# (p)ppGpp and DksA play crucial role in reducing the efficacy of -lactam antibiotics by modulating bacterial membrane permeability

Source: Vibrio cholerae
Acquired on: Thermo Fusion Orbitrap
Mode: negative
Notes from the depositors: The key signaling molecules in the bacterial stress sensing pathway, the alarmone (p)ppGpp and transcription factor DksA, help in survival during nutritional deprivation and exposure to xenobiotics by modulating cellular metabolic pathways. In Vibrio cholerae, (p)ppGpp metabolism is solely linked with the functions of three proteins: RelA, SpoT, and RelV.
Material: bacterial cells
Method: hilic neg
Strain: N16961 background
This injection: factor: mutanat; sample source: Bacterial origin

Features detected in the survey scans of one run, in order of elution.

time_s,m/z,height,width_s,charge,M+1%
858,225.186,5.1e3,210,-,-
860,116.035,1.3e4,501,-,-
860,522.779,5.8e3,36,-,-
869,130.087,1.7e4,369,-,-
869,622.749,5.7e3,130,-,-
869,141.056,5.7e3,137,-,-
869,132.020,4.8e3,59,-,-
870,110.025,8.0e3,367,-,-
870,125.899,5.9e3,31,-,-
870,378.904,5.5e3,131,-,-
870,406.950,4.9e3,130,-,-
872,134.047,3.6e4,18,-,-
872,444.823,5.6e3,28,-,-
874,115.040,4.0e4,61,-,-
874,125.900,5.2e3,33,-,-
874,270.216,4.9e3,175,-,-
875,161.945,4.8e3,78,-,-
877,392.880,2.7e4,687,-,-
879,648.791,5.8e3,19,-,-
881,352.213,4.9e3,107,-,-
882,148.061,6.7e3,48,-,-
884,220.971,2.3e4,400,-,-
886,318.864,5.1e3,28,-,-
888,408.771,6.6e3,71,-,-
889,83.025,3.3e4,253,-,-
889,103.040,8.7e3,299,-,-
891,127.001,3.7e4,51,-,-
891,140.035,5.6e3,232,-,-
891,147.030,4.8e3,62,-,-
891,420.251,4.7e3,67,-,-
893,136.051,5.7e3,12,-,-
893,183.103,5.7e3,439,-,-
896,110.899,3.5e4,7,-,-
896,74.025,1.3e4,422,-,-
896,163.076,4.7e3,72,-,-
900,98.967,5.1e4,62,-,-
901,134.047,3.7e4,60,-,-
901,85.029,5.6e3,17,-,-
908,473.218,5.6e3,59,-,-
910,158.082,6.5e3,22,-,-
911,101.024,5.3e4,221,-,-
911,157.087,3.8e4,251,-,-
911,127.001,3.8e4,23,-,-
911,143.071,3.5e4,63,-,-
911,288.887,9.9e3,499,-,-
911,390.295,5.2e3,31,-,-
913,98.025,2.5e4,326,-,-
915,127.015,7.4e3,225,-,-
917,129.056,3.7e4,29,1,8
918,115.040,3.7e4,45,1,7
918,85.029,4.9e3,54,-,-
920,155.071,5.4e3,103,-,-
922,225.186,5.5e3,104,-,-
925,173.551,6.2e3,11,-,-
925,280.927,5.6e3,219,-,-
925,135.031,5.2e3,59,-,-
927,143.071,3.4e4,16,-,-
927,185.118,1.6e4,733,-,-
927,506.805,6.2e3,130,-,-
929,134.894,2.2e4,53,-,-
929,88.040,1.4e4,749,-,-
931,98.967,5.1e4,14,-,-
931,444.823,6.0e3,237,-,-
932,75.009,4.0e4,264,-,-
934,524.772,5.9e3,91,-,-
934,85.004,5.1e3,174,-,-
936,648.791,5.5e3,40,-,-
938,129.056,3.7e4,13,-,-
938,127.001,3.5e4,56,-,-
938,532.842,5.5e3,29,-,-
938,151.051,5.1e3,140,-,-
939,202.026,9.4e3,402,-,-
939,482.844,8.9e3,398,-,-
939,396.981,5.5e3,12,-,-
939,232.837,4.9e3,180,-,-
941,108.902,5.2e4,123,-,-
941,506.889,7.9e3,44,-,-
941,280.888,7.3e3,280,-,-
942,129.019,5.5e3,87,-,-
944,143.071,3.5e4,48,-,-
946,203.023,1.1e4,388,-,-
948,116.972,5.4e4,9,-,-
948,121.039,6.3e3,117,-,-
948,112.040,6.1e3,68,-,-
948,588.751,4.9e3,91,-,-
949,98.967,4.8e4,15,-,-
949,386.865,9.9e3,395,-,-
949,272.913,5.2e3,179,-,-
951,129.056,3.8e4,49,-,-
951,172.106,5.0e3,140,-,-
953,87.009,1.6e4,619,-,-
955,318.864,5.1e3,69,-,-
962,171.066,6.9e3,51,-,-
962,670.838,4.9e3,230,-,-
962,136.051,4.9e3,16,-,-
962,624.746,4.8e3,36,-,-
963,115.040,3.8e4,43,-,-
963,212.874,5.5e3,34,-,-
965,234.976,1.2e4,184,-,-
965,412.957,7.1e3,187,-,-
